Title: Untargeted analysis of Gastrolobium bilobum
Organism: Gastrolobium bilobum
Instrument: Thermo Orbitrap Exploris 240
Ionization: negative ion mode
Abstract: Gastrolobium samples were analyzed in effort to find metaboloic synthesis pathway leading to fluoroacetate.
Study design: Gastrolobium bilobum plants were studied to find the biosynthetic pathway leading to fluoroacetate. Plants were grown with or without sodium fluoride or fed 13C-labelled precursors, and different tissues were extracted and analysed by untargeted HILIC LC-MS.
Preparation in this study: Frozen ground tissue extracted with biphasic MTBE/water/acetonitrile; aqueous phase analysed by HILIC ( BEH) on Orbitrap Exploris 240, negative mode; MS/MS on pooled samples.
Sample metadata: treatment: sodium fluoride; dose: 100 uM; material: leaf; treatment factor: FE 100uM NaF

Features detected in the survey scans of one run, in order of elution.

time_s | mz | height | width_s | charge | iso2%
14 | 327.2179 | 2.1e5 | 2 | 1 | -
14 | 141.0921 | 1.9e5 | 1 | - | -
14 | 349.2094 | 1.7e5 | 1 | - | -
14 | 366.1994 | 1.5e5 | 1 | - | -
14 | 404.1926 | 1.4e5 | 1 | 1 | -
14 | 169.8340 | 1.3e5 | 3 | - | -
14 | 339.1798 | 1.3e5 | 1 | - | -
14 | 167.8367 | 1.3e5 | 2 | - | -
14 | 207.9186 | 1.2e5 | 2 | - | -
14 | 343.2132 | 8.8e4 | 1 | - | -
14 | 153.8686 | 7.5e4 | 2 | - | -
14 | 285.0072 | 6.6e4 | 1 | - | -
14 | 351.2143 | 6.3e4 | 1 | - | -
14 | 211.0976 | 4.9e5 | 1 | 1 | -
14 | 306.1196 | 2.7e5 | 1 | - | -
14 | 171.1026 | 2.6e5 | 1 | 1 | -
14 | 362.1719 | 9.6e4 | 1 | - | -
14 | 329.1608 | 7.7e4 | 1 | - | -
14 | 183.0664 | 7.4e4 | 4 | - | -
14 | 363.1784 | 5.4e4 | 1 | - | -
14 | 257.1030 | 5.3e4 | 2 | - | -
14 | 256.1554 | 3.0e5 | 1 | 1 | -
14 | 253.1446 | 2.6e5 | 1 | 1 | -
14 | 297.1345 | 1.7e5 | 1 | - | -
14 | 282.1711 | 6.1e4 | 1 | - | -
14 | 191.0561 | 5.3e4 | 2 | - | -
14 | 173.9262 | 3.2e5 | 4 | - | -
14 | 251.1270 | 8.5e4 | 1 | - | -
14 | 361.1508 | 6.8e4 | 1 | - | -
14 | 261.0252 | 5.1e4 | 1 | - | -
14 | 336.9990 | 5.3e5 | 1 | - | -
14 | 347.0257 | 4.0e5 | 1 | - | -
14 | 359.0986 | 2.1e5 | 1 | - | -
14 | 272.9345 | 1.8e5 | 1 | - | -
14 | 99.0088 | 1.4e5 | 1 | - | -
14 | 342.1014 | 1.4e5 | 1 | - | -
14 | 231.9921 | 1.2e5 | 1 | - | -
14 | 263.0408 | 1.2e5 | 1 | - | -
14 | 383.0024 | 1.2e5 | 1 | - | -
14 | 318.9398 | 9.2e4 | 0 | - | -
14 | 111.0088 | 8.2e4 | 1 | - | -
14 | 85.0295 | 8.0e4 | 1 | - | -
14 | 451.1612 | 7.8e4 | 1 | - | -
14 | 306.1350 | 6.7e4 | 1 | - | -
14 | 162.0197 | 6.0e4 | 1 | - | -
14 | 268.0939 | 5.8e4 | 1 | - | -
14 | 403.1612 | 5.8e4 | 1 | - | -
14 | 213.0153 | 5.3e4 | 1 | - | -
14 | 319.0084 | 5.3e4 | 1 | - | -
14 | 220.0550 | 5.2e4 | 1 | - | -
14 | 277.1444 | 2.5e5 | 1 | - | -
14 | 305.1719 | 2.3e5 | 1 | - | -
14 | 167.0019 | 2.0e5 | 1 | - | -
14 | 159.1027 | 1.4e5 | 1 | - | -
14 | 371.0984 | 9.8e4 | 0 | - | -
14 | 345.0829 | 8.2e4 | 1 | - | -
14 | 278.1527 | 7.0e4 | 1 | - | -
14 | 310.1639 | 6.9e4 | 1 | - | -
14 | 163.9857 | 5.6e4 | 1 | - | -
14 | 224.9087 | 5.1e4 | 3 | - | -
14 | 272.1867 | 2.4e5 | 1 | - | -
14 | 99.9258 | 6.8e4 | 2 | - | -
14 | 202.0730 | 5.4e4 | 1 | - | -
14 | 394.2446 | 5.1e4 | 1 | - | -
15 | 300.9215 | 5.2e5 | 1 | - | -
15 | 323.1824 | 3.6e5 | 1 | - | -
15 | 254.1762 | 1.7e5 | 1 | - | -
15 | 296.1636 | 9.2e4 | 1 | - | -
15 | 196.0252 | 8.9e4 | 1 | - | -
15 | 171.8314 | 7.8e4 | 2 | - | -
15 | 499.2008 | 7.2e4 | 1 | - | -
15 | 339.1999 | 5.6e5 | 1 | 1 | -
15 | 126.9050 | 5.3e5 | 1 | - | -
15 | 291.1564 | 2.0e5 | 1 | - | -
15 | 316.7390 | 1.2e5 | 1 | - | -
15 | 328.0620 | 8.5e4 | 1 | - | -
15 | 259.8161 | 8.1e4 | 3 | - | -
15 | 402.2865 | 7.8e4 | 1 | - | -
15 | 171.0663 | 5.3e5 | 1 | 1 | -
15 | 197.8079 | 4.7e5 | 3 | - | -
15 | 329.2334 | 4.2e5 | 1 | 1 | -
15 | 195.8109 | 3.9e5 | 3 | - | -
15 | 241.1060 | 2.9e5 | 1 | - | -
15 | 273.0434 | 2.7e5 | 1 | - | -
15 | 224.8035 | 2.6e5 | 1 | - | -
15 | 257.8192 | 2.6e5 | 3 | - | -
15 | 127.1129 | 2.3e5 | 1 | - | -
15 | 330.0413 | 2.1e5 | 1 | - | -
15 | 226.8012 | 1.9e5 | 1 | - | -
15 | 314.0466 | 1.6e5 | 1 | - | -
15 | 410.1617 | 1.5e5 | 1 | - | -
15 | 258.0960 | 1.5e5 | 1 | - | -
15 | 345.1920 | 1.3e5 | 1 | - | -
15 | 271.0011 | 1.3e5 | 1 | - | -
15 | 286.0513 | 1.2e5 | 1 | - | -
15 | 369.2260 | 1.2e5 | 1 | - | -
15 | 257.0797 | 1.0e5 | 1 | - | -
15 | 290.0882 | 9.1e4 | 1 | - | -
15 | 335.1826 | 7.9e4 | 1 | - | -
15 | 254.0464 | 6.1e4 | 1 | - | -
15 | 145.0871 | 5.4e4 | 1 | - | -
15 | 273.1708 | 2.6e5 | 1 | - | -
15 | 199.8050 | 2.5e5 | 2 | - | -
15 | 227.1290 | 1.5e5 | 2 | - | -
15 | 272.9989 | 1.3e5 | 1 | - | -
15 | 213.9638 | 1.3e5 | 1 | - | -
15 | 240.1607 | 1.1e5 | 1 | - | -
15 | 213.0768 | 7.1e4 | 2 | - | -
15 | 168.9635 | 6.6e4 | 1 | - | -
15 | 201.8021 | 6.6e4 | 3 | - | -
15 | 271.1022 | 5.1e4 | 1 | - | -
15 | 297.1530 | 6.4e5 | 1 | 1 | -
15 | 329.1971 | 3.6e5 | 1 | 1 | -
15 | 251.0157 | 2.5e5 | 1 | - | -
15 | 283.1104 | 2.4e5 | 1 | - | -
15 | 406.2083 | 2.3e5 | 1 | - | -
15 | 353.1609 | 9.0e4 | 1 | - | -
15 | 234.1095 | 9.0e4 | 1 | - | -
15 | 457.2055 | 8.5e4 | 1 | - | -
15 | 285.1344 | 8.1e4 | 1 | - | -
15 | 226.1450 | 7.3e4 | 1 | - | -
15 | 179.0713 | 7.3e4 | 1 | - | -
15 | 385.0750 | 5.8e4 | 1 | - | -
15 | 256.1126 | 6.0e5 | 1 | - | -
15 | 361.2233 | 5.0e5 | 1 | 1 | -
15 | 214.1449 | 3.8e5 | 1 | - | -
15 | 189.0768 | 2.7e5 | 1 | - | -
15 | 68.9958 | 1.5e5 | 1 | - | -
15 | 315.1816 | 1.1e5 | 1 | - | -
15 | 367.1761 | 1.1e5 | 1 | - | -
15 | 267.1238 | 8.2e4 | 1 | - | -
15 | 271.1118 | 7.4e4 | 1 | - | -
15 | 177.0404 | 5.5e4 | 1 | - | -
16 | 287.0225 | 5.0e5 | 1 | 1 | -
16 | 225.1132 | 3.6e5 | 1 | 1 | -
16 | 270.0201 | 3.2e5 | 1 | - | -
16 | 281.0733 | 3.1e5 | 1 | - | -
16 | 271.0824 | 2.8e5 | 1 | - | -
16 | 307.0591 | 2.8e5 | 1 | 1 | -
16 | 275.1501 | 1.9e5 | 1 | - | -
16 | 339.1450 | 1.7e5 | 1 | - | -
16 | 361.1143 | 1.7e5 | 1 | - | -
16 | 371.1710 | 1.6e5 | 1 | - | -
16 | 359.0898 | 1.3e5 | 1 | - | -
16 | 195.0662 | 1.1e5 | 1 | - | -
16 | 239.1289 | 1.0e5 | 1 | - | -
16 | 283.1552 | 6.6e4 | 1 | - | -
16 | 299.1136 | 6.4e4 | 1 | - | -
16 | 385.1865 | 6.3e4 | 1 | - | -
16 | 429.1216 | 4.7e5 | 1 | - | -
16 | 272.0753 | 4.7e5 | 1 | - | -
16 | 325.1294 | 4.4e5 | 1 | - | -
16 | 179.0350 | 3.0e5 | 1 | - | -
16 | 277.1842 | 2.9e5 | 1 | - | -
16 | 276.9936 | 2.7e5 | 1 | - | -
16 | 143.1078 | 2.4e5 | 1 | - | -
16 | 223.0742 | 2.3e5 | 1 | - | -
16 | 125.0972 | 2.1e5 | 1 | - | -
16 | 257.1396 | 2.0e5 | 1 | - | -
16 | 304.0125 | 1.9e5 | 1 | - | -
16 | 291.2000 | 1.9e5 | 1 | - | -
16 | 328.0259 | 1.7e5 | 1 | - | -
16 | 213.1133 | 1.6e5 | 1 | - | -
16 | 163.0249 | 1.6e5 | 1 | - | -
16 | 288.0491 | 1.5e5 | 1 | - | -
16 | 305.2156 | 1.3e5 | 1 | - | -
16 | 271.0589 | 1.2e5 | 1 | - | -
16 | 311.9626 | 1.1e5 | 1 | - | -
16 | 271.1551 | 8.8e4 | 2 | - | -
16 | 299.1494 | 5.3e4 | 1 | - | -
16 | 93.0079 | 4.4e5 | 10 | - | -
16 | 407.1562 | 3.4e5 | 1 | - | -
16 | 243.1238 | 2.6e5 | 1 | - | -
16 | 237.9939 | 2.4e5 | 1 | - | -
16 | 199.0975 | 2.1e5 | 1 | - | -
16 | 165.0190 | 1.8e5 | 1 | - | -
16 | 201.0769 | 1.6e5 | 1 | - | -
16 | 241.1445 | 1.3e5 | 1 | - | -
16 | 374.1455 | 1.2e5 | 1 | - | -
16 | 297.0979 | 9.6e4 | 1 | - | -
16 | 273.1346 | 6.9e4 | 1 | - | -
16 | 314.0130 | 5.7e5 | 1 | - | -
16 | 159.0663 | 4.7e5 | 1 | - | -
16 | 438.1771 | 4.0e5 | 1 | - | -
16 | 186.1136 | 3.9e5 | 1 | - | -
16 | 211.1339 | 3.2e5 | 1 | - | -
16 | 291.1051 | 2.6e5 | 1 | - | -
16 | 117.0193 | 2.3e5 | 1 | - | -
16 | 333.0438 | 2.2e5 | 1 | - | -
16 | 393.1408 | 2.0e5 | 0 | - | -
16 | 99.0088 | 1.6e5 | 1 | - | -
16 | 444.2359 | 1.4e5 | 1 | - | -
16 | 229.1081 | 1.3e5 | 1 | - | -
16 | 197.0818 | 1.3e5 | 1 | - | -
16 | 257.0250 | 1.1e5 | 1 | - | -
16 | 293.1022 | 1.1e5 | 1 | - | -
16 | 253.1082 | 5.1e4 | 1 | - | -
16 | 196.0615 | 5.1e5 | 1 | - | -
16 | 269.1312 | 2.9e5 | 1 | - | -
16 | 338.1571 | 2.5e5 | 1 | - | -
16 | 369.1214 | 2.3e5 | 1 | - | -
16 | 381.1950 | 2.2e5 | 1 | - | -
16 | 321.1669 | 1.1e5 | 1 | - | -
16 | 227.0548 | 1.0e5 | 4 | - | -
16 | 199.0613 | 7.5e4 | 2 | - | -
16 | 387.1878 | 1.2e5 | 1 | - | -
16 | 145.0870 | 1.2e5 | 1 | - | -
16 | 227.0595 | 9.8e4 | 3 | - | -
16 | 145.9417 | 5.2e4 | 1 | - | -
16 | 277.1228 | 5.7e5 | 1 | - | -
16 | 279.0106 | 4.6e5 | 1 | - | -
16 | 471.2204 | 3.5e5 | 0 | - | -
16 | 278.0681 | 2.4e5 | 1 | - | -
16 | 339.0207 | 1.8e5 | 1 | - | -
16 | 142.9986 | 1.6e5 | 1 | - | -
16 | 251.0408 | 1.3e5 | 0 | - | -
16 | 254.0154 | 1.1e5 | 1 | - | -
16 | 345.9821 | 9.2e4 | 1 | - | -
16 | 122.8945 | 7.0e4 | 1 | - | -
16 | 373.0012 | 6.2e4 | 1 | - | -
16 | 68.0142 | 5.5e4 | 4 | - | -
17 | 212.8847 | 4.2e5 | 1 | - | -
17 | 224.9088 | 3.1e5 | 1 | - | -
17 | 313.0996 | 3.0e5 | 1 | - | -
17 | 239.9037 | 2.7e5 | 1 | - | -
17 | 168.8871 | 2.4e5 | 1 | - | -
17 | 391.1157 | 2.1e5 | 1 | - | -
17 | 245.8949 | 2.1e5 | 1 | - | -
17 | 377.0188 | 1.5e5 | 1 | - | -
17 | 195.9060 | 1.4e5 | 1 | - | -
17 | 369.0251 | 1.4e5 | 1 | - | -
17 | 188.9331 | 1.4e5 | 3 | - | -
17 | 157.8720 | 1.2e5 | 1 | - | -
17 | 188.8946 | 1.2e5 | 1 | - | -
17 | 199.0071 | 1.0e5 | 1 | - | -
17 | 159.8786 | 7.8e4 | 1 | - | -
17 | 280.1261 | 7.5e4 | 0 | - | -
17 | 366.8571 | 7.5e4 | 2 | - | -
17 | 159.8868 | 7.0e4 | 1 | - | -
17 | 138.8602 | 5.8e4 | 1 | - | -
17 | 243.8991 | 5.4e5 | 1 | - | -
17 | 185.8657 | 4.0e5 | 1 | - | -
17 | 206.0419 | 3.3e5 | 1 | - | -
17 | 136.8631 | 2.7e5 | 1 | - | -
17 | 240.9022 | 2.2e5 | 1 | - | -
17 | 197.8898 | 2.1e5 | 2 | - | -
17 | 155.8742 | 1.8e5 | 2 | - | -
17 | 143.0462 | 1.5e5 | 0 | - | -
17 | 189.9316 | 1.3e5 | 3 | - | -
17 | 339.8383 | 1.3e5 | 2 | - | -
17 | 242.8992 | 8.2e4 | 1 | - | -
17 | 435.1877 | 7.9e4 | 1 | - | -
17 | 144.9433 | 6.6e4 | 1 | - | -
17 | 161.8844 | 5.8e4 | 1 | - | -
17 | 292.8962 | 5.3e4 | 1 | - | -
17 | 82.9541 | 5.4e5 | 1 | - | -
17 | 141.8681 | 2.3e5 | 2 | - | -
17 | 377.0702 | 1.8e5 | 1 | - | -
17 | 213.9167 | 1.1e5 | 1 | - | -
17 | 336.8589 | 9.8e4 | 1 | - | -
17 | 265.8772 | 8.4e4 | 1 | - | -
17 | 161.8758 | 6.1e4 | 1 | - | -
17 | 153.9000 | 5.9e4 | 1 | - | -
17 | 143.8652 | 1.6e5 | 1 | - | -
17 | 213.8836 | 1.3e5 | 2 | - | -
17 | 386.8413 | 8.8e4 | 2 | - | -
17 | 299.0541 | 7.2e4 | 1 | - | -
17 | 164.8361 | 2.7e5 | 2 | - | -
17 | 167.9317 | 2.0e5 | 1 | - | -
17 | 84.9512 | 1.9e5 | 1 | - | -
17 | 146.9234 | 8.9e4 | 2 | - | -
17 | 165.0225 | 7.9e4 | 2 | - | -
17 | 169.9288 | 7.3e4 | 1 | - | -
17 | 210.8673 | 6.4e4 | 1 | - | -
17 | 145.9498 | 5.7e4 | 1 | - | -
17 | 158.8467 | 6.2e4 | 2 | - | -
17 | 166.0621 | 5.3e4 | 1 | - | -
17 | 258.9159 | 1.5e5 | 7 | - | -
17 | 180.8997 | 1.5e5 | 7 | - | -
17 | 301.0904 | 1.0e5 | 1 | - | -
17 | 170.8710 | 8.8e4 | 2 | - | -
18 | 100.9335 | 4.2e5 | 1 | - | -
18 | 93.0079 | 4.0e5 | 2 | - | -
18 | 207.9186 | 3.1e5 | 27 | - | -
18 | 71.0138 | 1.8e5 | 1 | - | -
18 | 175.9812 | 8.0e4 | 8 | - | -
18 | 329.1244 | 7.0e4 | 1 | - | -
18 | 237.0769 | 9.9e4 | 1 | - | -
18 | 273.8913 | 6.7e4 | 3 | - | -
18 | 199.9814 | 1.3e5 | 2 | - | -
18 | 197.9632 | 1.4e5 | 7 | - | -
18 | 233.9365 | 1.1e5 | 7 | - | -
18 | 188.9419 | 7.4e4 | 5 | - | -
18 | 256.0410 | 6.3e4 | 2 | - | -
18 | 394.0563 | 1.7e5 | 1 | - | -
18 | 99.9258 | 8.1e4 | 3 | - | -
18 | 223.9086 | 7.0e4 | 1 | - | -
19 | 116.9285 | 2.5e5 | 6 | - | -
19 | 136.8917 | 7.9e4 | 4 | - | -
19 | 177.9031 | 7.2e4 | 3 | - | -
19 | 145.9236 | 2.3e5 | 3 | 1 | -
19 | 101.9338 | 1.8e5 | 4 | - | -
19 | 287.0226 | 1.3e5 | 2 | - | -
19 | 171.9469 | 9.4e4 | 4 | - | -
19 | 255.0852 | 6.6e4 | 1 | - | -
19 | 289.1044 | 5.5e4 | 1 | - | -
19 | 188.1009 | 1.4e5 | 2 | - | -
19 | 153.8686 | 7.5e4 | 3 | - | -
19 | 249.9423 | 6.3e4 | 7 | - | -
19 | 174.9262 | 5.3e4 | 5 | - | -
19 | 101.9414 | 5.2e4 | 2 | - | -
19 | 184.0615 | 1.2e5 | 4 | - | -
19 | 142.9290 | 9.9e4 | 3 | - | -
19 | 115.9207 | 8.7e4 | 2 | - | -
19 | 102.9319 | 5.3e4 | 3 | - | -
19 | 173.9262 | 4.2e5 | 5 | - | -
19 | 134.8947 | 2.2e5 | 2 | - | -
19 | 119.9470 | 6.1e4 | 6 | - | -
19 | 250.0933 | 5.4e4 | 2 | - | -
19 | 213.8794 | 1.5e5 | 4 | - | -
19 | 57.9757 | 6.0e4 | 3 | - | -
20 | 187.9418 | 5.4e5 | 7 | - | -
20 | 129.9364 | 1.9e5 | 5 | - | -
20 | 335.0774 | 8.6e4 | 2 | - | -
20 | 390.1044 | 6.7e4 | 2 | - | -
20 | 247.0071 | 6.1e4 | 1 | - | -
20 | 232.9313 | 5.5e5 | 7 | - | -
20 | 289.0719 | 2.0e5 | 2 | 1 | -
20 | 254.0518 | 9.5e4 | 2 | - | -
20 | 355.1584 | 7.8e4 | 1 | - | -
20 | 227.0328 | 7.5e4 | 2 | - | -
20 | 293.1762 | 6.4e4 | 5 | - | -
20 | 383.1898 | 6.0e4 | 3 | - | -
20 | 215.8768 | 5.9e4 | 4 | - | -
20 | 168.9896 | 5.3e4 | 6 | - | -
20 | 157.0506 | 2.6e5 | 2 | 1 | -
20 | 194.9058 | 1.5e5 | 4 | - | -
20 | 237.0616 | 1.0e5 | 3 | - | -
20 | 118.9242 | 8.4e4 | 4 | - | -
20 | 244.0439 | 7.0e4 | 2 | - | -
20 | 236.9528 | 5.5e4 | 3 | - | -
20 | 196.0099 | 5.2e4 | 1 | - | -
20 | 115.0037 | 5.8e5 | 3 | - | -
20 | 229.9372 | 3.0e5 | 7 | - | -
20 | 309.1192 | 2.8e5 | 2 | - | -
20 | 299.0901 | 1.3e5 | 1 | 1 | -
20 | 352.0676 | 8.8e4 | 3 | - | -
20 | 98.9392 | 7.9e4 | 4 | - | -
20 | 335.8911 | 5.7e4 | 6 | - | -
20 | 326.1094 | 3.4e5 | 2 | 1 | 6
20 | 258.9916 | 1.1e5 | 2 | - | -
20 | 199.9778 | 1.5e5 | 1 | - | -
20 | 137.0356 | 1.2e5 | 3 | - | -
20 | 216.9808 | 1.0e5 | 1 | - | -
20 | 287.0022 | 7.6e4 | 5 | - | -
20 | 377.1065 | 5.2e4 | 2 | - | -
20 | 285.9085 | 5.1e4 | 7 | - | -
21 | 117.0557 | 3.3e5 | 1 | - | -
21 | 339.2000 | 5.6e4 | 3 | - | -
21 | 181.0142 | 5.2e4 | 1 | - | -
21 | 311.1687 | 2.0e5 | 3 | 1 | -
21 | 389.1243 | 1.4e5 | 1 | 1 | -
21 | 349.8672 | 7.9e4 | 3 | - | -
21 | 164.0353 | 7.3e4 | 1 | - | -
21 | 310.1226 | 6.6e4 | 2 | - | -
21 | 228.9941 | 3.6e5 | 6 | - | -
21 | 233.9295 | 1.8e5 | 7 | - | -
21 | 325.1844 | 1.8e5 | 3 | - | -
21 | 169.8340 | 1.6e5 | 6 | - | -
21 | 297.1530 | 1.2e5 | 3 | - | -
21 | 171.8315 | 9.4e4 | 6 | - | -
21 | 97.0659 | 7.1e4 | 1 | - | -
21 | 182.9886 | 6.3e5 | 10 | - | -
21 | 241.9890 | 7.1e4 | 2 | - | -
21 | 340.1184 | 6.1e4 | 1 | - | -
21 | 175.0612 | 2.7e5 | 4 | 1 | -
21 | 415.1975 | 3.1e5 | 3 | 1 | -
21 | 447.0933 | 8.5e4 | 3 | - | -
21 | 68.9958 | 7.7e4 | 4 | - | -
21 | 241.0121 | 6.8e4 | 2 | - | -
21 | 319.0283 | 5.5e4 | 2 | - | -
21 | 268.0311 | 1.2e5 | 2 | - | -
21 | 299.9192 | 1.1e5 | 6 | - | -
21 | 308.0922 | 1.0e5 | 2 | - | -
22 | 432.1874 | 4.7e5 | 3 | 1 | -
22 | 405.1685 | 8.2e4 | 3 | - | -
22 | 167.8367 | 1.3e5 | 6 | - | -
22 | 424.1362 | 6.4e4 | 1 | - | -
22 | 200.0201 | 5.2e4 | 5 | - | -
22 | 143.0350 | 5.2e4 | 2 | - | -
22 | 314.0129 | 7.3e4 | 3 | - | -
22 | 483.1848 | 5.1e4 | 2 | - | -
22 | 230.0282 | 1.1e5 | 2 | - | -
22 | 82.9541 | 8.9e4 | 2 | - | -
22 | 71.0138 | 4.0e5 | 2 | 1 | -
22 | 167.9317 | 6.5e4 | 2 | - | -
22 | 346.0782 | 5.1e4 | 1 | - | -
22 | 434.2034 | 5.4e5 | 2 | 1 | -
22 | 417.2133 | 3.9e5 | 2 | 1 | -
22 | 448.1826 | 2.2e5 | 2 | 1 | -
